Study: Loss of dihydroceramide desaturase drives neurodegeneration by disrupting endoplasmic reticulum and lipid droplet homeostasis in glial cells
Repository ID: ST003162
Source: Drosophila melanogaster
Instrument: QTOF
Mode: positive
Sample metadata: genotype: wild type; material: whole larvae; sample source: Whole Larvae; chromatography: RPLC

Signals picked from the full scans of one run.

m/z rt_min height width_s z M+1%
1233.204 1.09 2.4e3 3 - -
1140.280 1.09 2.3e3 5 - -
1344.149 1.09 1.8e3 6 - -
1328.207 1.10 6.9e3 11 - -
1233.871 1.10 6.2e3 6 3 127
1386.213 1.10 5.6e3 12 2 121
1010.073 1.10 5.5e3 7 - -
1111.180 1.10 5.2e3 6 - -
1176.726 1.10 5.1e3 6 - -
1059.257 1.10 4.6e3 6 - -
1386.106 1.10 4.3e3 6 1 57
1176.612 1.10 4.3e3 6 3 112
1530.162 1.10 4.2e3 5 1 125
1231.078 1.10 3.9e3 5 - -
1323.688 1.10 3.8e3 7 2 93
1323.568 1.10 3.7e3 4 2 127
1388.603 1.10 3.5e3 10 - -
1111.280 1.10 3.4e3 8 - -
1007.346 1.10 3.3e3 6 - -
1107.479 1.10 3.0e3 5 2 186
1248.436 1.10 2.9e3 5 - -
1055.764 1.10 2.9e3 6 - -
1236.642 1.10 2.8e3 5 - -
1384.597 1.10 2.8e3 4 - -
1176.507 1.10 2.8e3 5 3 181
1331.060 1.10 2.7e3 3 - -
1007.436 1.10 2.5e3 5 - -
1245.093 1.10 2.1e3 3 - -
1059.657 1.10 2.0e3 4 - -
1159.061 1.10 2.0e3 2 - -
1110.881 1.10 9.8e3 6 - -
1233.976 1.10 9.3e3 6 - -
1110.780 1.10 8.3e3 5 - -
1234.087 1.10 7.6e3 5 - -
1530.323 1.10 7.4e3 6 2 121
1234.423 1.10 6.0e3 5 - -
1328.066 1.10 5.9e3 11 - -
1107.680 1.10 5.9e3 6 - -
1110.480 1.10 4.7e3 5 2 163
1107.577 1.10 4.6e3 6 - -
